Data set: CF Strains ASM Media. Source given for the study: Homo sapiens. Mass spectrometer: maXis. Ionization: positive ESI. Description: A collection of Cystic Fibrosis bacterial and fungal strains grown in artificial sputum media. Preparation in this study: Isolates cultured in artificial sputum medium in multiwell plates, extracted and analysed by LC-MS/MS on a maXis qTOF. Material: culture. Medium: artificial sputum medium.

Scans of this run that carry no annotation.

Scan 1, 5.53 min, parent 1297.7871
184.0209[75] 260.1637[716] 261.1674[214] 282.1405[58] 299.1304[82] 307.1458[72] 366.2820[80] 430.2666[61]
469.1579[61] 477.9434[70] 487.0823[75] 519.1591[67] 519.3189[999] 519.4324[101] 520.3240[403] 521.3231[166]
523.3183[61] 541.3167[58] 578.9435[53] 644.0066[64] 664.1072[56] 670.0577[66] 711.0328[115] 824.8449[56]
897.1026[64] 930.0084[78] 942.9471[82] 1264.6289[62]

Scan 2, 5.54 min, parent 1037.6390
113.1154[126] 115.0347[76] 157.0849[158] 227.1204[101] 259.9244[76] 260.1626[999] 261.1656[173] 348.2634[139]
352.1508[93] 400.9913[95] 413.2725[76] 469.1751[118] 474.0142[114] 494.1800[82] 519.3227[137] 520.3204[133]
522.8706[86] 541.2797[120] 550.0605[112] 619.3375[93] 661.8500[80] 674.9807[91] 829.0521[91] 866.8719[99]
900.8635[93] 943.9769[122] 1006.9242[84] 1016.7567[86]

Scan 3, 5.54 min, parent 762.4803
130.1548[81] 159.0568[92] 184.0775[68] 233.9990[82] 242.1581[75] 244.1692[499] 244.2250[98] 245.1774[200]
250.8584[73] 260.1641[999] 261.1674[215] 262.1765[87] 262.9650[71] 298.0827[74] 315.9205[98] 445.0793[71]
460.9701[82] 461.1195[66] 500.8485[89] 519.3130[74] 579.5559[66] 588.0042[74] 594.9512[66] 647.2695[70]
667.0441[82] 708.5596[66] 713.3776[71] 747.2400[89]

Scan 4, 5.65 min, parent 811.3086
409.1644[115] 425.1374[999] 426.1385[295] 427.1369[235] 428.1362[68]

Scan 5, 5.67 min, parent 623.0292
155.1105[243] 158.9690[233] 169.0851[140] 206.1971[173] 251.9520[197] 269.1383[140] 277.1377[173] 280.9164[177]
290.7970[183] 325.1090[170] 353.9360[150] 364.9213[266] 369.0148[147] 398.2216[180] 409.1577[756] 411.1597[183]
443.1313[193] 450.0162[266] 479.1957[177] 497.8944[180] 501.1021[153] 522.1799[203] 536.8951[157] 540.0117[300]
561.9235[157] 604.0624[153] 621.4189[366] 623.0308[999]

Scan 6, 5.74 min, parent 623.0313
100.9538[225] 170.9826[213] 185.9460[229] 208.9610[217] 213.9123[213] 222.0000[221] 246.8666[229] 266.9320[221]
290.0079[265] 336.9499[245] 339.3954[217] 349.9684[217] 378.8941[229] 393.9757[357] 409.1598[529] 410.1664[337]
418.9944[265] 437.0225[229] 457.9776[337] 477.9897[878] 478.9911[381] 496.0691[257] 540.0072[541] 541.0220[341]
558.0179[541] 597.8498[213] 619.3477[237] 623.0289[999]

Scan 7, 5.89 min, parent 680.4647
175.1325[144] 202.9730[117] 240.0246[124] 272.0223[111] 316.2740[111] 332.2192[111] 335.0404[133] 368.9309[106]
386.9418[122] 387.0982[115] 395.2443[117] 398.1701[113] 399.0432[153] 415.2608[120] 424.2308[135] 429.2117[175]
437.1926[122] 480.0273[117] 488.1973[109] 499.0440[109] 537.5172[113] 542.2144[115] 565.9360[128] 568.2509[106]
571.9957[113] 648.2004[135] 658.4680[115] 680.4636[999]

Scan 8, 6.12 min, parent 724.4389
155.9231[43] 173.0919[47] 259.1079[41] 299.1408[50] 302.9070[60] 310.1353[42] 311.3057[48] 313.3643[68]
345.1618[57] 383.3412[43] 437.1923[999] 438.1970[384] 438.2544[61] 439.1987[154] 577.0560[47] 579.5217[41]
602.0076[49] 607.9824[46]

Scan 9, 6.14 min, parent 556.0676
191.0803[83] 213.0681[66] 231.0289[121] 241.0611[69] 249.0375[58] 286.1844[60] 301.0587[84] 303.0755[64]
318.0638[103] 319.0737[55] 320.0762[41] 321.0837[110] 329.0539[135] 331.0353[49] 333.0858[98] 346.0554[72]
347.0647[50] 357.0492[76] 361.0831[206] 361.1413[42] 362.0891[147] 389.0750[49] 421.1030[999] 422.1053[240]
423.1078[60] 437.1904[54] 481.0237[78] 497.0582[53]

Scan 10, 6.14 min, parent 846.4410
52.0406[68] 82.8747[75] 119.0864[669] 120.0933[70] 129.0573[73] 135.0785[234] 136.0825[92] 147.0652[139]
184.0767[150] 188.1836[74] 217.1166[75] 281.1397[209] 282.1408[88] 311.1761[74] 353.1815[69] 415.2094[884]
415.2975[85] 416.2110[280] 432.2356[186] 437.1920[999] 438.2041[75] 440.9961[79] 448.1422[87] 560.2950[90]
580.0591[73] 589.2298[70] 605.9651[77] 806.9434[69]

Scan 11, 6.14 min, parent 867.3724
213.0933[100] 221.0061[123] 269.0441[115] 270.9582[123] 280.2608[92] 286.1853[84] 298.9726[84] 337.1836[117]
366.2026[109] 413.2608[86] 437.1915[107] 438.2066[121] 439.1904[123] 448.9842[111] 453.1661[999] 454.1675[408]
454.2393[121] 455.1464[88] 455.1841[86] 456.1668[113] 481.0649[90] 553.0115[84] 571.0649[100] 660.5269[125]
668.4848[107] 683.6337[96] 828.8699[94] 865.3986[107]

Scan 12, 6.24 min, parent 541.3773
159.0692[54] 270.1854[705] 271.1888[268] 272.2005[999] 273.2036[293]

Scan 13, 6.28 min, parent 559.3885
137.0235[169] 149.0243[249] 150.0282[60] 162.0550[48] 167.0350[72] 270.1841[309] 271.1918[139] 272.2006[881]
273.2046[263] 274.9845[43] 285.0362[45] 288.1967[999] 289.1980[208] 361.0798[47] 421.1018[191] 422.1040[64]

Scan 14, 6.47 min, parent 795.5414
172.0421[93] 176.1362[193] 203.0297[133] 245.0957[95] 248.9604[107] 293.1374[117] 315.1332[109] 338.2793[152]
367.1463[100] 370.7354[117] 371.2255[140] 437.1803[93] 451.1642[90] 451.2275[140] 453.3116[133] 481.2172[102]
522.7526[131] 539.0070[88] 549.9675[88] 612.2739[97] 668.9882[131] 715.0087[105] 743.9077[126] 753.0714[105]
759.8453[109] 779.5052[105] 792.5686[97] 795.5463[999]

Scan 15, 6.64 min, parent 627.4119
81.0713[70] 116.0690[71] 139.1168[64] 172.0761[75] 276.0866[71] 282.2876[75] 291.1940[67] 296.9788[90]
312.1902[140] 313.2383[71] 314.2119[999] 315.2141[201] 316.2200[92] 320.2032[70] 323.1731[62] 331.2021[65]
331.9586[74] 337.0922[69] 351.1818[67] 366.0503[84] 383.3141[87] 410.0865[71] 411.1660[67] 542.1545[88]
569.2990[73] 586.0876[89] 622.0392[85] 624.0226[103]

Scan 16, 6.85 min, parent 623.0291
151.0110[182] 177.1588[225] 190.9698[195] 191.1044[232] 226.9139[188] 227.1385[249] 248.9166[185] 255.0063[249]
291.9340[188] 308.0665[209] 309.9464[229] 310.3148[212] 363.2565[192] 394.0164[246] 395.9641[283] 400.0131[185]
402.7570[182] 444.1994[188] 455.9850[242] 456.9910[266] 475.9838[202] 477.9839[326] 524.2955[192] 540.0090[770]
541.0049[212] 558.0139[528] 583.4439[259] 623.0300[999]

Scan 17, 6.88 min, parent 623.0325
57.9392[384] 189.1475[312] 218.0667[237] 226.9978[284] 227.9332[232] 245.9369[360] 292.0122[232] 307.1113[312]
310.3153[241] 327.3384[597] 331.1950[284] 332.9120[237] 332.9410[251] 333.2203[227] 333.9528[355] 391.9724[445]
415.9708[237] 434.9681[303] 473.2015[336] 475.9940[312] 476.0090[232] 477.9918[691] 482.3170[279] 540.0106[999]
541.9836[223] 558.0811[260] 621.4147[256] 623.0389[942]

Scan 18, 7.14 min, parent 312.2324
101.0217[369] 105.0591[320] 105.0725[399] 106.0702[305] 124.0861[325] 134.1055[359] 145.0449[315] 145.0992[315]
146.0602[458] 159.0693[999] 161.0992[320] 162.0535[350] 163.1132[787] 165.0872[350] 170.0975[364] 171.1153[315]
172.0758[507] 173.0779[689] 174.0918[340] 175.0659[453] 177.0886[379] 184.0724[448] 186.0875[596] 202.0821[310]
237.1128[512] 293.1708[723] 310.2581[335] 312.2279[812]

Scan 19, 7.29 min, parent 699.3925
111.0404[76] 113.0604[74] 145.9895[90] 146.9807[90] 177.1322[90] 183.1698[91] 184.0727[846] 211.1315[150]
215.1642[83] 233.1787[72] 315.1042[192] 343.2181[74] 357.1811[90] 365.0961[79] 400.9595[93] 407.2752[471]
408.2756[220] 409.2828[72] 462.2685[79] 503.2432[208] 504.2404[145] 533.1295[72] 535.0773[77] 553.3281[290]
563.4844[73] 578.5515[88] 637.8469[79] 699.3898[999]

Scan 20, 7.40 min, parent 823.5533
357.1912[80] 381.2601[106] 527.3193[999] 528.3212[431] 529.3204[48]

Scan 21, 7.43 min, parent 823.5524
98.1159[52] 116.0368[50] 117.0906[50] 184.0733[110] 319.2294[57] 342.7435[91] 343.2662[81] 351.1557[65]
357.1794[46] 358.1974[62] 359.2817[60] 394.9877[57] 399.3533[49] 404.3503[72] 443.1986[50] 447.3008[71]
493.1071[55] 511.2319[46] 519.0986[47] 526.1077[46] 526.2753[56] 526.4680[64] 527.2072[66] 527.3160[999]
528.3182[347] 529.3259[119] 570.0960[62] 604.8155[47]

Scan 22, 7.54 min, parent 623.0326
121.0686[264] 167.1855[196] 191.1016[185] 192.1197[233] 198.0864[220] 204.9802[227] 227.0725[182] 260.1617[185]
265.9423[275] 310.9409[199] 347.0552[182] 349.9608[206] 351.9556[354] 352.9616[247] 390.6733[185] 390.8580[192]
415.9742[539] 441.2838[237] 475.9952[326] 476.1720[189] 477.9874[522] 490.3035[185] 540.0018[625] 541.0145[261]
584.1544[192] 620.2877[240] 621.4155[203] 623.0276[999]

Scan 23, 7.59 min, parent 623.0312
116.0667[259] 125.0066[210] 191.1042[218] 204.0647[218] 219.2068[247] 279.2364[218] 290.9800[210] 319.2223[670]
320.2259[214] 323.1728[267] 323.2499[234] 325.2321[374] 331.9521[230] 393.9728[247] 413.9834[205] 415.9698[222]
434.9675[267] 457.9745[214] 458.0639[238] 475.9968[292] 477.9914[431] 540.0068[999] 558.0228[325] 579.0677[210]
619.3620[267] 619.4394[300] 620.4425[481] 623.0330[728]

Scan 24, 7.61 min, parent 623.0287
120.0757[261] 150.0916[369] 167.9963[248] 204.9946[265] 267.9594[256] 268.9886[291] 311.0078[261] 319.2225[573]
329.9733[282] 339.2784[243] 368.7480[278] 371.1731[430] 415.9706[421] 416.8732[256] 433.9820[248] 455.9869[465]
477.9888[491] 478.9700[287] 506.5148[278] 519.9843[274] 540.0015[725] 540.1155[347] 541.0219[373] 558.0148[725]
620.4435[239] 620.9023[265] 621.4339[378] 623.0284[999]

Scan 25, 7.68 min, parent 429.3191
115.9662[57] 124.0905[90] 129.8625[54] 142.9980[58] 165.1025[63] 201.0040[46] 210.1149[48] 226.9139[52]
241.0422[58] 264.2239[69] 267.9789[67] 286.9121[55] 291.0821[76] 297.0337[81] 300.1182[48] 308.7751[54]
309.2837[63] 310.2930[68] 315.1722[55] 325.3854[48] 327.0829[65] 339.3955[55] 343.8079[69] 368.3511[58]
410.2999[52] 421.2802[55] 427.3136[78] 429.3182[999]

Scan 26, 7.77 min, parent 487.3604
89.8827[79] 105.0715[69] 164.9290[71] 166.9237[88] 181.1285[110] 183.2212[69] 185.1339[67] 215.0800[88]
226.1512[47] 251.0162[73] 273.1124[59] 292.3487[57] 314.1147[69] 317.1943[73] 322.8805[88] 325.2315[78]
336.0933[64] 347.0409[66] 363.1356[47] 409.8132[66] 417.1414[93] 420.1552[86] 421.1908[44] 453.4392[61]
485.3344[59] 487.3608[999]

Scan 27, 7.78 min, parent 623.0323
123.9932[179] 151.1236[156] 177.1616[167] 206.0948[159] 264.2661[181] 288.9294[162] 297.2385[234] 322.2736[215]
329.9591[162] 340.0699[179] 350.1808[193] 351.2584[290] 391.9480[179] 393.9655[184] 414.0292[176] 457.9754[246]
458.0350[195] 475.9843[162] 477.9949[324] 540.0038[488] 545.4030[207] 545.4296[254] 558.0125[223] 619.4489[329]
620.4403[193] 620.4771[165] 621.4422[262] 623.0337[999]

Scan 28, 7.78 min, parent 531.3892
112.0483[124] 137.1311[113] 138.9083[102] 153.1266[270] 161.0564[146] 161.1320[98] 166.9288[107] 180.9386[118]
186.0736[124] 197.1477[94] 200.0808[126] 202.1104[107] 242.2846[133] 247.1074[128] 255.0891[102] 283.2773[100]
288.1898[131] 298.2617[113] 301.0869[120] 305.0041[109] 350.9959[107] 356.2479[96] 363.3137[102] 403.1963[98]
437.1933[124] 475.2752[148] 512.3432[96] 531.3838[999]

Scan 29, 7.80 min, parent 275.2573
93.0614[139] 103.0519[134] 104.0471[108] 110.0959[122] 119.0858[110] 128.0635[149] 146.0629[139] 146.0979[125]
147.0659[412] 156.0803[117] 158.0634[115] 161.0492[117] 167.0779[134] 172.0085[137] 174.7910[137] 175.0634[999]
176.0704[137] 178.0491[105] 186.9234[117] 188.0725[439] 189.0755[307] 202.0858[268] 202.1218[144] 216.1016[98]
228.1015[101] 230.1084[96] 242.1146[127] 248.1554[141]

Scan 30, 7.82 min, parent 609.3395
125.1379[117] 128.0792[112] 153.1315[76] 164.9307[83] 165.0771[108] 177.1139[89] 209.1049[84] 239.0374[108]
243.8310[70] 246.1303[86] 282.1543[120] 327.3248[89] 329.2012[81] 358.1451[76] 358.3031[72] 369.3518[110]
379.1749[76] 401.3065[70] 431.2905[70] 447.9867[76] 449.3636[81] 457.7925[86] 463.8861[70] 469.3911[72]
523.4897[76] 535.4736[76] 574.1285[136] 609.3384[999]

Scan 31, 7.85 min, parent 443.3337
102.0954[124] 106.0702[71] 107.0880[74] 167.0443[71] 168.0787[55] 168.1380[41] 174.1370[45] 208.1458[64]
227.1475[44] 240.0679[59] 240.2373[57] 261.0732[81] 270.2387[50] 270.9254[70] 277.1016[74] 283.2636[203]
291.9985[54] 295.1490[39] 300.2922[66] 308.2549[42] 314.7877[68] 340.3224[155] 341.3242[61] 376.2560[47]
440.4056[90] 441.2924[52] 441.4177[44] 443.3339[999]

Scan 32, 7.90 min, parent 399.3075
93.0689[56] 121.1081[63] 129.0728[93] 131.0863[114] 132.0942[70] 135.1248[75] 143.0883[52] 144.0100[66]
146.0040[44] 147.1254[77] 150.0233[44] 159.9757[101] 160.0260[54] 164.0900[68] 169.1033[66] 175.1089[89]
181.1015[84] 184.0710[140] 184.1235[89] 214.1217[80] 228.9125[91] 236.0256[86] 237.1661[75] 263.1167[119]
313.1919[77] 343.2404[63] 353.2224[79] 399.3070[999]

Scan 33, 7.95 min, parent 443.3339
95.0877[131] 102.0935[138] 105.0694[118] 120.9136[94] 133.1038[92] 134.0918[86] 135.1157[142] 154.1640[136]
164.1207[86] 179.2100[94] 181.9561[74] 182.9464[101] 183.0625[103] 183.1001[83] 189.0136[72] 200.0302[105]
229.0390[92] 237.1082[138] 294.2210[88] 301.2869[101] 334.1646[85] 337.1983[79] 340.3287[112] 352.1923[121]
361.0211[96] 407.0573[81] 424.3789[74] 443.3331[999]

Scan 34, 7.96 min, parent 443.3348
81.0729[139] 93.0748[133] 98.9783[95] 105.0348[137] 107.0819[118] 130.0620[103] 137.1125[93] 168.0839[103]
184.9500[85] 189.1612[99] 209.1882[87] 231.1406[114] 233.0758[99] 237.1142[114] 253.0643[110] 259.0634[120]
260.2069[106] 271.2364[85] 283.2643[148] 341.3173[95] 341.3467[97] 342.2986[82] 348.2676[133] 361.0853[103]
365.3017[133] 420.0981[99] 439.2739[87] 443.3349[999]

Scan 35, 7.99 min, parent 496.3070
104.1098[72] 124.9333[95] 135.0786[65] 142.9433[95] 153.0699[68] 162.0542[89] 200.0806[53] 232.0692[60]
244.0419[62] 246.1488[67] 260.1643[999] 260.7874[105] 261.1700[269] 262.1660[72] 265.0614[75] 277.1842[89]
290.1704[85] 303.2670[57] 307.1599[80] 334.1679[68] 349.2065[102] 360.8093[67] 371.1834[63] 375.2002[53]
397.3656[94] 437.9497[65] 457.3116[75] 493.5486[92]

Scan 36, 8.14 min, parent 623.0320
135.1201[225] 138.9924[179] 156.0749[191] 184.0774[188] 200.1282[191] 222.0945[173] 226.0610[158] 272.9377[164]
282.2772[170] 289.0470[173] 290.9935[155] 295.2203[158] 306.9471[176] 329.1500[161] 346.2370[158] 351.9603[246]
365.2592[182] 393.9722[368] 395.9675[188] 415.9720[249] 455.9825[334] 457.9839[158] 476.0025[283] 477.9927[589]
540.0059[933] 558.0179[304] 558.1082[164] 623.0291[999]

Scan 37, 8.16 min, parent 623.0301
125.9909[548] 127.9890[267] 174.8354[291] 205.1054[281] 264.2722[262] 278.1281[267] 291.9474[553] 301.1106[281]
341.3034[301] 393.9669[427] 414.9579[291] 416.1629[276] 439.3984[441] 455.9922[369] 457.9791[291] 472.1033[306]
475.9960[349] 477.9947[354] 520.2468[262] 538.9977[344] 540.0102[999] 540.0654[306] 541.0101[369] 558.0096[286]
589.3837[340] 604.5855[281] 621.4419[393] 623.0388[771]

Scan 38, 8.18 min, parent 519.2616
135.1110[115] 149.0607[103] 185.0417[133] 192.9168[87] 195.0625[99] 199.1313[87] 205.1539[95] 244.2872[91]
251.1324[109] 252.0594[129] 259.2679[117] 260.1649[101] 261.1695[127] 271.0005[85] 307.1124[123] 318.9913[142]
325.1307[91] 330.1573[117] 333.1584[99] 364.1696[148] 365.2519[107] 370.2571[101] 391.3377[93] 478.3217[107]
480.2017[89] 502.2421[119] 516.4136[105] 519.2625[999]

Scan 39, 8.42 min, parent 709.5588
184.0735[49] 353.2645[999] 354.2695[278] 378.3342[81] 378.9829[55] 379.2815[670] 380.2858[171] 381.2945[49]

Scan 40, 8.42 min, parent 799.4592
124.9400[74] 135.0786[72] 138.9128[76] 140.0656[72] 142.9490[63] 184.0744[255] 185.0807[72] 208.8834[59]
229.7463[64] 234.8269[76] 250.0814[63] 265.7802[73] 267.2666[62] 326.3038[68] 353.2656[999] 354.2698[182]
355.2648[59] 412.2024[72] 465.1666[92] 468.3122[75] 468.9815[97] 469.3191[92] 471.2253[82] 471.3036[179]
472.3107[62] 490.8759[62] 659.5994[64] 757.4799[78]

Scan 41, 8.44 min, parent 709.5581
184.0730[44] 353.2662[999] 354.2685[181] 379.2825[830] 380.2838[195] 381.2868[41]

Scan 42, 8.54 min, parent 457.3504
105.0694[79] 131.0727[77] 144.0769[85] 154.0627[61] 156.0776[70] 166.9878[49] 179.9798[80] 202.1159[59]
204.2382[46] 245.0336[93] 262.1954[52] 264.1916[58] 302.1568[47] 337.2054[103] 339.2929[50] 349.2289[52]
362.2873[56] 382.3510[106] 383.3492[97] 413.2445[90] 414.2797[77] 418.2827[94] 419.4788[73] 438.3284[82]
451.7937[61] 454.1460[46] 455.3032[87] 457.3500[999]

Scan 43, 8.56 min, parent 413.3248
82.9417[96] 91.0549[90] 119.0888[92] 121.0973[82] 129.0551[74] 153.0566[116] 161.0081[96] 167.0110[82]
171.1127[112] 172.0605[134] 184.1290[98] 185.1257[132] 185.1555[90] 229.1262[90] 265.0616[102] 266.2831[88]
274.2040[80] 283.2639[96] 303.3294[72] 327.0730[98] 333.3219[74] 337.2019[108] 341.2071[84] 353.1666[116]
369.3476[78] 372.2798[84] 378.3605[124] 413.3243[999]

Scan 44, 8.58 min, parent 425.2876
98.1040[22] 109.0324[24] 111.0593[23] 119.0865[22] 124.1204[23] 130.0935[18] 157.0974[18] 159.0217[19]
175.0351[32] 180.1743[22] 184.0748[17] 197.1111[16] 209.0701[17] 220.9969[15] 246.2047[18] 274.0588[20]
280.3004[17] 284.1038[30] 299.1716[23] 309.1452[18] 321.6880[15] 326.2967[31] 335.9906[25] 339.3256[25]
350.2173[17] 385.2193[18] 423.2242[20] 425.2859[999]

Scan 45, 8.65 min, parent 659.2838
83.0521[108] 107.0921[114] 133.0830[77] 141.1026[66] 167.0288[111] 203.1260[86] 253.1400[95] 261.1695[92]
267.1199[203] 268.1174[78] 274.1413[68] 277.9857[65] 302.1360[75] 307.0589[110] 315.1121[68] 364.3522[66]
405.2301[75] 407.2654[65] 471.2376[80] 489.2390[65] 503.2985[78] 583.2651[110] 584.2363[74] 601.5883[77]
607.3945[74] 637.3854[72] 639.3077[149] 659.2833[999]

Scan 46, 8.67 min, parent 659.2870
90.9809[117] 135.0786[73] 144.0649[97] 176.1072[93] 177.1137[67] 226.0732[83] 256.0739[99] 265.2588[85]
286.1683[70] 296.0477[75] 299.1546[75] 321.2855[80] 324.3785[70] 337.0228[91] 338.0198[93] 339.2708[107]
379.2811[67] 383.1856[67] 391.1647[70] 466.4666[80] 495.2687[72] 521.4536[75] 526.1897[86] 550.5178[89]
563.5272[112] 639.3281[70] 652.8195[75] 659.2861[999]

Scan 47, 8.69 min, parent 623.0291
108.0818[293] 117.9634[214] 184.0723[229] 191.9544[285] 208.9610[203] 247.2451[214] 248.1114[252] 264.2719[353]
266.2802[218] 270.9776[237] 283.2654[233] 290.0011[240] 331.9524[357] 342.0629[244] 372.8397[218] 393.9726[203]
407.3135[259] 430.0525[199] 477.9935[233] 478.9846[210] 530.7548[237] 540.0043[563] 558.0143[425] 558.1041[267]
582.5845[199] 590.1224[233] 621.4125[631] 623.0349[999]

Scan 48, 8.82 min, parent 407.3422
65.0588[109] 91.0549[180] 101.0835[131] 103.0760[105] 112.0883[115] 119.0932[154] 120.0822[180] 121.0404[115]
121.0926[121] 124.0928[127] 133.8616[105] 163.0123[111] 165.0132[107] 165.1665[123] 167.0947[125] 184.0735[550]
213.9416[109] 250.1805[257] 251.1814[198] 255.1811[123] 264.2713[593] 265.2766[107] 266.1707[222] 278.2130[109]
285.2110[138] 345.2877[123] 367.2914[107] 407.3420[999]

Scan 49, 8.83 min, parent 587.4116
120.9683[126] 138.0591[138] 173.0214[126] 177.1218[184] 236.1510[159] 239.2372[119] 242.1113[152] 262.1469[126]
263.1653[145] 264.2790[131] 271.1775[133] 280.1644[170] 281.1367[131] 281.2634[147] 285.2764[131] 288.1898[245]
317.1836[121] 328.1236[161] 333.1297[184] 345.2286[154] 354.2246[194] 420.3833[126] 421.2584[280] 422.2572[147]
471.2491[124] 489.3626[121] 539.3491[154] 587.4095[999]

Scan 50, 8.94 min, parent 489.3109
107.0880[103] 119.0822[137] 137.1357[160] 143.0860[129] 155.0685[106] 168.0606[89] 191.1511[91] 192.0592[122]
197.0889[146] 210.1322[93] 211.0842[101] 224.0156[135] 245.0773[152] 248.1269[93] 267.0291[89] 272.0914[112]
277.1512[110] 302.2397[103] 307.1077[95] 315.9667[108] 346.2744[103] 375.3542[89] 379.1418[144] 459.6910[110]
470.3258[137] 481.9546[95] 487.3680[122] 489.3109[999]

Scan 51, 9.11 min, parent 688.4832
80.9497[156] 85.0990[167] 117.0912[999] 157.0851[173] 157.1225[175] 175.1322[495] 184.2127[156] 185.0808[245]
186.1229[431] 215.1571[345] 216.1482[186] 233.1744[523] 265.1846[209] 274.1349[156] 328.9920[178] 350.2614[156]
362.2724[181] 389.2458[206] 457.3205[184] 503.2589[170] 549.4922[542] 549.6185[206] 551.5083[292] 575.4867[161]
605.9507[159] 613.3374[214] 685.4504[253] 686.4686[312]
